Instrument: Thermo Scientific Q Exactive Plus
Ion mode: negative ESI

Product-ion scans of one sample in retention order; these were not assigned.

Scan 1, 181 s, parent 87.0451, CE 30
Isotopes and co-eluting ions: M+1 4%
52.154 (9), 55.514 (9), 69.013 (9), 69.779 (7), 70.452 (8), 72.555 (8), 73.351 (8), 87.045 (100)

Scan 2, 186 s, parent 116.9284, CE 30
66.318 (45), 69.333 (100), 75.559 (45), 97.437 (73), 97.443 (60)

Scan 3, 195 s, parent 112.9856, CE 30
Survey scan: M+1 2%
62.026 (100), 81.463 (97), 98.786 (84)

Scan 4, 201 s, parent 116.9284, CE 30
60.409 (92), 91.154 (78), 93.698 (100), 97.441 (82)

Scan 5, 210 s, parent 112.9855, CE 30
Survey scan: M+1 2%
51.559 (68), 68.041 (76), 74.145 (84), 79.756 (77), 91.506 (100)

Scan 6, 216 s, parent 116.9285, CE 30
50.443 (91), 60.593 (100), 81.018 (97)

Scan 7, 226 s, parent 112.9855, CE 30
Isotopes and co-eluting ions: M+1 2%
51.719 (92), 51.862 (93), 52.775 (100), 53.574 (85), 69.083 (84), 96.462 (87), 97.654 (84)

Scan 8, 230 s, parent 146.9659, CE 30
61.988 (100), 87.925 (9), 102.948 (32), 113.024 (3)

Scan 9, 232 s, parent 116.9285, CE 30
51.557 (94), 78.494 (100)

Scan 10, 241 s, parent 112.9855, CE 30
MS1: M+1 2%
69.296 (100), 95.964 (30), 97.439 (39)

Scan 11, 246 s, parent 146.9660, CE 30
61.988 (100), 87.925 (14), 102.948 (37), 123.946 (7)

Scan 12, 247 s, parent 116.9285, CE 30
53.509 (100), 62.042 (96), 65.988 (87), 78.951 (92)

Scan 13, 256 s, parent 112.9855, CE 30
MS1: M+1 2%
52.697 (81), 77.321 (89), 77.378 (99), 102.389 (100)

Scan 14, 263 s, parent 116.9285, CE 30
67.997 (83), 68.000 (100), 68.002 (80), 97.439 (77), 113.284 (64)

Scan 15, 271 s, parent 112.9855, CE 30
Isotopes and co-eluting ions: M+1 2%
51.939 (83), 52.959 (87), 58.973 (89), 75.041 (96), 76.020 (86), 78.056 (100), 93.916 (94), 101.959 (91), 102.946 (89), 108.946 (92)

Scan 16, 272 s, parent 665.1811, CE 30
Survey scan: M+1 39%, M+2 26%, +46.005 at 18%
72.009 (5), 103.920 (5), 203.083 (8), 213.011 (17), 259.018 (7), 275.013 (6), 330.017 (11), 461.091 (100), 462.096 (13), 665.180 (25)

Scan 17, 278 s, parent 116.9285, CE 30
54.020 (100), 55.315 (98), 74.879 (87), 93.804 (92), 97.899 (93)

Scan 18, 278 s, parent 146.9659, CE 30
61.988 (100), 71.973 (3), 87.925 (10), 102.949 (13), 123.946 (4)

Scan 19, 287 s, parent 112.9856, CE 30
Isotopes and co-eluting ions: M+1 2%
64.910 (58), 69.381 (100), 69.384 (70), 78.239 (52), 78.299 (54), 84.051 (54), 94.067 (58), 97.441 (72)

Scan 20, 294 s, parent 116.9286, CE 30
73.629 (100), 81.552 (87), 93.588 (88), 108.215 (90)

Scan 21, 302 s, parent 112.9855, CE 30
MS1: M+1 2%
54.170 (95), 58.122 (94), 68.934 (100), 71.955 (99), 88.317 (84), 93.361 (90), 97.440 (86), 100.697 (84)

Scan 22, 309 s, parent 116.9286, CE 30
50.407 (88), 50.503 (92), 59.672 (94), 60.537 (89), 70.453 (100), 70.595 (95), 111.380 (95)

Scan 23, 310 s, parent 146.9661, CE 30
61.988 (100), 66.952 (3), 87.925 (5), 102.949 (21), 109.119 (3)

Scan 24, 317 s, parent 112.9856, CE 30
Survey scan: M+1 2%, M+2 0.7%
55.148 (100), 64.296 (81), 86.392 (97)

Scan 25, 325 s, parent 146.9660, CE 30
59.033 (3), 61.988 (100), 87.925 (4), 102.949 (13)

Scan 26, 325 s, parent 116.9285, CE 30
61.862 (85), 91.076 (74), 97.440 (100), 98.019 (79)

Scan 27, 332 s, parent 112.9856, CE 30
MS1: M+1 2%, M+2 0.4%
76.460 (99), 87.910 (100), 89.167 (100)

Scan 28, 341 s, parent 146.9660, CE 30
58.959 (4), 61.988 (100), 87.925 (7), 102.949 (12), 111.009 (4), 117.874 (3)

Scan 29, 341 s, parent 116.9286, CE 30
59.944 (75), 61.997 (75), 65.072 (84), 75.102 (85), 76.918 (100)

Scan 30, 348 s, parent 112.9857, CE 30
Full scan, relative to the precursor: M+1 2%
60.625 (80), 60.959 (85), 67.677 (87), 77.486 (100), 97.439 (98), 98.250 (93), 100.931 (87), 106.073 (81)

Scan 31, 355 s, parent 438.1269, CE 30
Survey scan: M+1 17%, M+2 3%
61.988 (100), 68.024 (4)

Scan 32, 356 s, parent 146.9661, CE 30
61.988 (100), 69.009 (3), 87.925 (9), 90.933 (4), 102.949 (17)

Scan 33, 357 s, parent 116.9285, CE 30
52.859 (100), 58.120 (80), 59.853 (78), 80.208 (96)

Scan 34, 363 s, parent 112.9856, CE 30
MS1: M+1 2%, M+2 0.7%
75.275 (85), 75.706 (84), 97.441 (82), 104.882 (74), 106.475 (100), 108.416 (90)

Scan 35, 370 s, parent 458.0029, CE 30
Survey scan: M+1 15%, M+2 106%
61.988 (100), 67.975 (4), 67.978 (4)

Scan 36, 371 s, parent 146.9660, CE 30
61.988 (100), 87.925 (9), 102.949 (15), 123.946 (3)

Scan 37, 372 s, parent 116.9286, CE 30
57.325 (91), 89.565 (94), 97.441 (100)

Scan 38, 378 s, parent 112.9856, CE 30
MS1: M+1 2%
51.185 (70), 71.041 (100), 73.938 (69), 84.188 (82), 84.235 (74), 92.152 (80), 102.841 (74)

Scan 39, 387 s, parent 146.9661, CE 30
58.959 (2), 61.988 (100), 87.925 (9), 102.949 (16), 123.946 (4)

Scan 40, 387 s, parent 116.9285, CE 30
55.510 (82), 61.741 (85), 63.750 (95), 104.109 (100)

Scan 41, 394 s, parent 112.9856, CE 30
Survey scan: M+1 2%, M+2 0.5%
60.037 (41), 69.083 (100), 75.712 (35), 88.818 (38), 97.439 (62), 109.538 (41)

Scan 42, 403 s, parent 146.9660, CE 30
61.988 (100), 69.882 (2), 87.925 (6), 90.933 (3), 102.059 (2), 102.949 (19), 127.104 (3)

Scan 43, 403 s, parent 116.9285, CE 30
68.527 (100), 71.394 (99), 79.360 (90), 97.439 (97)

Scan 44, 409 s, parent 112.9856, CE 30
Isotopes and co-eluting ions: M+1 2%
56.300 (50), 58.450 (53), 65.240 (55), 69.446 (100), 70.895 (46), 75.482 (61), 97.440 (85)

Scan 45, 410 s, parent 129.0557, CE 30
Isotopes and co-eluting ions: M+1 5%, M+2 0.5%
50.385 (63), 71.038 (81), 88.213 (72), 93.648 (67), 95.620 (77), 97.439 (100), 108.084 (77)

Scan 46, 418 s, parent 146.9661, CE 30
61.988 (100), 87.925 (5), 102.949 (11)

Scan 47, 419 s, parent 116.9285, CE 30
53.775 (74), 57.429 (85), 68.806 (86), 69.464 (81), 75.071 (79), 84.252 (75), 86.995 (73), 97.439 (100), 109.557 (75)

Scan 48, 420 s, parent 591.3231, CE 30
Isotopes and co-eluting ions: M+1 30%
66.074 (78), 87.873 (92), 108.080 (100), 108.851 (93), 296.787 (94)

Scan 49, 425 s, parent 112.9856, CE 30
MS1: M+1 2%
60.913 (95), 71.403 (87), 79.270 (100), 93.863 (86), 96.383 (96)

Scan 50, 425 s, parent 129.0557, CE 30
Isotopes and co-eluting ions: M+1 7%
57.215 (87), 60.533 (94), 67.813 (80), 106.576 (100), 120.712 (96)

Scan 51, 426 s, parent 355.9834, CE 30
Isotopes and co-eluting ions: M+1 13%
103.920 (64), 134.038 (17), 146.938 (21), 206.975 (20), 220.990 (100), 235.977 (28), 264.980 (38), 309.979 (86), 310.987 (20), 355.984 (35)

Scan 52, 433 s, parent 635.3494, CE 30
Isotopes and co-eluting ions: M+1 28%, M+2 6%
61.988 (49), 68.042 (39), 68.046 (100), 69.033 (20), 95.034 (24), 199.105 (24), 256.274 (21), 495.811 (23), 524.549 (26), 547.244 (26)

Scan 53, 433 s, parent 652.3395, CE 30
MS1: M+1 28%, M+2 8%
61.988 (100)

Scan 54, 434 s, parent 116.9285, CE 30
68.488 (87), 69.464 (98), 109.049 (100), 114.832 (95)

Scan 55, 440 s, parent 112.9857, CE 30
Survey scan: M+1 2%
82.906 (65), 85.958 (60), 97.439 (100), 110.309 (63)

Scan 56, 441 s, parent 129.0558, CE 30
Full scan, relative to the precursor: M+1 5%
50.964 (78), 56.620 (73), 59.390 (79), 97.439 (100), 122.490 (88), 124.154 (93)

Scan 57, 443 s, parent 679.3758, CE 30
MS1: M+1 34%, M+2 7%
61.988 (100), 67.898 (54), 149.996 (58), 155.808 (63), 167.836 (69), 299.726 (59), 470.103 (67), 494.872 (65)

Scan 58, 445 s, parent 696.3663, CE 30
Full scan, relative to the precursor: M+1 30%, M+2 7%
61.988 (100)

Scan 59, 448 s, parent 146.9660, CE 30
54.025 (2), 61.988 (100), 87.925 (6), 90.933 (3), 102.949 (18)

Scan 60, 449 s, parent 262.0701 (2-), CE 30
50.555 (1), 68.770 (3), 68.774 (2), 79.483 (1), 96.960 (25), 97.441 (2), 99.926 (1), 119.598 (1), 262.069 (100), 427.178 (4)

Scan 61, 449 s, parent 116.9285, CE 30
65.783 (100), 74.108 (93)

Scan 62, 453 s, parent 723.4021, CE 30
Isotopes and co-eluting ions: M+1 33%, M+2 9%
61.988 (45), 86.839 (24), 97.438 (100), 97.445 (26), 158.813 (20), 269.577 (21), 535.532 (25)

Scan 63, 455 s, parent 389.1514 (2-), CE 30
68.165 (7), 96.960 (59), 97.439 (5), 278.606 (15), 279.108 (6), 279.615 (5), 389.151 (100), 460.252 (15), 461.256 (5), 681.339 (6)

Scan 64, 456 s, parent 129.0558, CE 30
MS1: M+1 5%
64.819 (84), 78.442 (100), 97.444 (85), 110.355 (99), 121.115 (90)

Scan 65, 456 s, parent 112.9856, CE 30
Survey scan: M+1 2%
59.810 (86), 71.623 (91), 83.632 (100), 97.440 (92), 105.824 (92)

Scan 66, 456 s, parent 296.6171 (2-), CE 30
79.957 (2), 96.960 (13), 106.980 (1), 121.029 (24), 124.007 (5), 152.002 (2), 252.136 (2), 296.617 (100), 441.230 (2), 496.271 (5)

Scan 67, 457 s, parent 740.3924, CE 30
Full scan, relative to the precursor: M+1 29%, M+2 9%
61.988 (100)

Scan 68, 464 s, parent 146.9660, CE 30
58.959 (3), 61.988 (100), 87.925 (6), 102.949 (15), 123.946 (3)

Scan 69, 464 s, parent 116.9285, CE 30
52.436 (76), 65.604 (80), 65.995 (87), 66.661 (87), 67.530 (88), 90.312 (80), 105.568 (100)

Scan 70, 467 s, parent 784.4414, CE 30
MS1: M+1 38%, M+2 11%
61.988 (100)

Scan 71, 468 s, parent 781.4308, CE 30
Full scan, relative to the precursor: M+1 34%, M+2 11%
61.970 (81), 75.950 (69), 124.845 (94), 168.908 (87), 338.781 (100), 368.688 (97), 503.195 (92), 770.227 (86), 772.458 (94)

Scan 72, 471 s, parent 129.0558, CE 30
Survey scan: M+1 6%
53.636 (18), 54.546 (18), 68.334 (100), 89.843 (21), 97.441 (44), 101.970 (17)

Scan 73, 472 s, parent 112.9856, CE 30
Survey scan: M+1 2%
50.627 (80), 53.380 (94), 72.498 (90), 98.392 (100)

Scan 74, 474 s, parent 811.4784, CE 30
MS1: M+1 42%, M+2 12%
61.988 (100), 148.099 (76), 358.241 (84), 507.025 (88), 550.997 (86)

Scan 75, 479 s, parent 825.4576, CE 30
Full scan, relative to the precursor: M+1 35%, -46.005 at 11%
60.093 (48), 131.824 (54), 193.064 (48), 288.720 (54), 473.052 (56), 773.038 (100)

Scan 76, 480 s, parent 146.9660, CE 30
58.959 (2), 61.988 (100), 87.925 (4), 102.948 (11), 123.946 (3)

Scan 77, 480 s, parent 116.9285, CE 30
57.594 (78), 65.839 (83), 69.841 (100), 84.589 (72), 96.492 (84)

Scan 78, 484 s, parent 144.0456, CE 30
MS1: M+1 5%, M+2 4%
51.356 (7), 55.506 (7), 56.214 (8), 65.366 (9), 86.309 (7), 97.442 (42), 99.082 (11), 111.554 (8), 140.723 (8), 144.045 (100)

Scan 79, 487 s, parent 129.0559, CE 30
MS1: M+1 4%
51.327 (100), 54.335 (91), 55.624 (86), 61.636 (87), 84.706 (92)

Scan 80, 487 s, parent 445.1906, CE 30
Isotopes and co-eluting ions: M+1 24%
96.960 (56), 445.190 (100)

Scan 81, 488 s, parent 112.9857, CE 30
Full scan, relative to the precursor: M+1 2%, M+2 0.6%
64.112 (31), 68.984 (100), 74.252 (33), 97.440 (57), 101.382 (35)

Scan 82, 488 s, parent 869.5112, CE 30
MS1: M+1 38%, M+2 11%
65.026 (58), 88.095 (64), 114.971 (63), 172.151 (65), 313.161 (68), 364.344 (69), 396.407 (67), 446.457 (63), 545.674 (71), 772.973 (100)

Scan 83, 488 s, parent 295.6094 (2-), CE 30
54.920 (2), 79.957 (1), 96.960 (57), 124.007 (3), 196.028 (1), 283.117 (1), 295.609 (100), 494.258 (28), 495.261 (6), 496.268 (2)

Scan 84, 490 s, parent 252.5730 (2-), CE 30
61.988 (6), 68.841 (6), 79.957 (100), 96.960 (4), 103.920 (12), 137.060 (4), 252.572 (92), 262.112 (69), 263.115 (5), 425.190 (11)

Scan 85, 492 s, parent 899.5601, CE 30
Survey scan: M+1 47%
73.030 (74), 112.059 (74), 141.078 (66), 162.087 (84), 222.271 (74), 222.886 (92), 479.721 (100)

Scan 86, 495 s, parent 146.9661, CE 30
61.988 (100), 87.925 (5), 102.949 (14)

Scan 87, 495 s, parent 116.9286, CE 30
53.603 (52), 62.098 (62), 66.629 (64), 69.400 (64), 72.928 (55), 93.106 (61), 97.441 (100), 99.345 (66), 102.770 (63), 103.653 (68)

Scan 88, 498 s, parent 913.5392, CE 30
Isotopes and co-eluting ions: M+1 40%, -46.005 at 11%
103.131 (62), 456.124 (73), 490.883 (79), 634.466 (90), 645.611 (73), 646.104 (65), 700.386 (82), 854.890 (100)

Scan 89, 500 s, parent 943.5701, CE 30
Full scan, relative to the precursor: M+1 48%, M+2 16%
70.599 (100), 97.064 (94), 129.648 (84), 186.693 (86), 265.341 (85), 319.332 (99), 327.743 (83)

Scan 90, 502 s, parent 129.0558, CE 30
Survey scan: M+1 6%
97.441 (100), 101.436 (16), 122.766 (13)

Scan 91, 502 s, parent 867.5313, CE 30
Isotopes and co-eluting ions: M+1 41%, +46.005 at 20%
61.030 (3), 72.993 (12), 75.009 (3), 101.024 (11), 105.056 (5), 150.905 (3), 530.802 (3), 746.751 (3), 867.531 (100)

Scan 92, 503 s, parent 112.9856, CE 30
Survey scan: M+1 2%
55.527 (44), 57.003 (46), 62.166 (38), 68.985 (100), 68.988 (47), 90.841 (47), 97.437 (57), 108.350 (51)

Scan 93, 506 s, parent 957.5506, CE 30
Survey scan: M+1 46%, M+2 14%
67.952 (42), 68.922 (100), 68.925 (47), 222.016 (41), 269.860 (42), 772.760 (56), 794.105 (49)

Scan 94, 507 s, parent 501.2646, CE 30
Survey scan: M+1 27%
59.014 (23), 67.894 (16), 85.029 (5), 120.012 (21), 167.090 (33), 211.116 (13), 237.150 (26), 271.137 (80), 358.170 (100), 359.172 (8)

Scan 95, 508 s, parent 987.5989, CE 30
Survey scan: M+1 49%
96.133 (79), 222.876 (100), 285.077 (93), 481.753 (96)

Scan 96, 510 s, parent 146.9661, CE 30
61.988 (100), 87.925 (3), 90.934 (2), 102.949 (10)

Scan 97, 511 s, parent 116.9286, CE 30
63.500 (96), 65.376 (100)

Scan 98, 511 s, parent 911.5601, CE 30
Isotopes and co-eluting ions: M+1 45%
72.993 (6), 101.024 (9), 208.971 (5), 264.295 (4), 347.862 (5), 688.750 (5), 694.127 (5), 721.329 (5), 814.292 (6), 911.557 (100)

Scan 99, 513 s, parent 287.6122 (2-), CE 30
68.607 (3), 68.611 (3), 79.957 (2), 96.960 (42), 97.440 (3), 124.007 (2), 287.612 (100), 478.263 (21), 479.265 (5), 480.275 (4)

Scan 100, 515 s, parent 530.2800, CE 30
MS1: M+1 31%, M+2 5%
58.919 (1), 58.923 (6), 61.988 (1), 64.044 (1), 96.960 (2), 124.007 (2), 133.049 (1), 280.170 (1), 445.188 (1), 530.279 (100)

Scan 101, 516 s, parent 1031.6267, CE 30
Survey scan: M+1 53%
223.206 (100), 350.036 (61), 772.328 (90), 774.098 (67)

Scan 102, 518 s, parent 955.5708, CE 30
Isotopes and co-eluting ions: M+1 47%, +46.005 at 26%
72.886 (3), 101.024 (9), 145.894 (4), 462.886 (3), 510.302 (3), 555.392 (3), 609.122 (3), 955.569 (100)

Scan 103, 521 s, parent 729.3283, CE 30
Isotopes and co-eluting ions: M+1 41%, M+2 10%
74.025 (2), 96.960 (100), 729.326 (36)

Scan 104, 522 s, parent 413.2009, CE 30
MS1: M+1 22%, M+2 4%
96.960 (28), 413.200 (100)

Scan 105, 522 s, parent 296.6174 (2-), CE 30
68.555 (1), 68.559 (3), 79.957 (1), 96.960 (26), 97.441 (2), 129.167 (1), 296.617 (100), 343.000 (1), 496.275 (12), 497.275 (3)

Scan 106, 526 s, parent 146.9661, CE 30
61.988 (100), 67.965 (10), 87.925 (4), 90.933 (2), 102.949 (15)

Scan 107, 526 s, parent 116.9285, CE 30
83.014 (64), 97.439 (100)

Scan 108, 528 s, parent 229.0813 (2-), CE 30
69.049 (4), 72.993 (7), 75.009 (6), 96.960 (15), 97.441 (4), 229.081 (100), 316.727 (2), 383.153 (21), 384.156 (5), 444.068 (2)

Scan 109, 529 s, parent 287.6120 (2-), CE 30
53.143 (1), 69.496 (2), 79.957 (1), 96.960 (40), 97.442 (1), 120.012 (2), 124.007 (2), 287.612 (100), 478.263 (21), 479.266 (4)

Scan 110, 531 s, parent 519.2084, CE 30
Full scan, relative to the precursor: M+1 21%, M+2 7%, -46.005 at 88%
72.930 (81), 99.896 (78), 99.933 (74), 134.999 (84), 424.804 (100)

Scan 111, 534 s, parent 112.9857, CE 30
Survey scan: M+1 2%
55.546 (76), 56.755 (74), 59.621 (75), 64.562 (78), 74.046 (85), 83.579 (88), 92.359 (72), 97.439 (100), 105.682 (79)

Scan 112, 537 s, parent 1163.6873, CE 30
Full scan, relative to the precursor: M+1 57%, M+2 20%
139.053 (81), 160.171 (91), 171.860 (77), 338.054 (93), 357.833 (87), 381.177 (89), 387.720 (86), 398.706 (79), 526.649 (83), 1135.282 (100)

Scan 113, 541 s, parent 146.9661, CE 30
61.988 (100), 87.925 (5), 90.933 (3), 102.949 (12), 123.946 (3)

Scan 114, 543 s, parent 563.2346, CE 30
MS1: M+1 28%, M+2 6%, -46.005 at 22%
50.642 (13), 67.805 (100), 68.367 (13), 84.997 (13), 97.437 (23), 97.443 (27), 116.319 (12), 125.556 (15), 182.402 (11), 294.771 (14)

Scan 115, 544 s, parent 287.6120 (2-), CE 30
58.233 (1), 68.610 (3), 96.960 (41), 97.439 (4), 141.419 (1), 205.000 (1), 223.029 (2), 287.612 (100), 478.264 (24), 479.264 (6)

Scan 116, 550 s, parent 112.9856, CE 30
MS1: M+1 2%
68.055 (100), 80.106 (17), 83.271 (21), 97.159 (16), 97.438 (52)

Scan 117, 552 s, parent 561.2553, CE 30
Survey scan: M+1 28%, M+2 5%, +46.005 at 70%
59.014 (5), 61.029 (2), 61.988 (3), 105.056 (4), 121.029 (100), 122.033 (3), 323.783 (2), 561.256 (73)

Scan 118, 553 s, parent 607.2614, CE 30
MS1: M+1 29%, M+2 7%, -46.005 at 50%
84.017 (78), 103.903 (72), 134.945 (89), 166.986 (83), 197.935 (82), 202.832 (75), 576.553 (100)
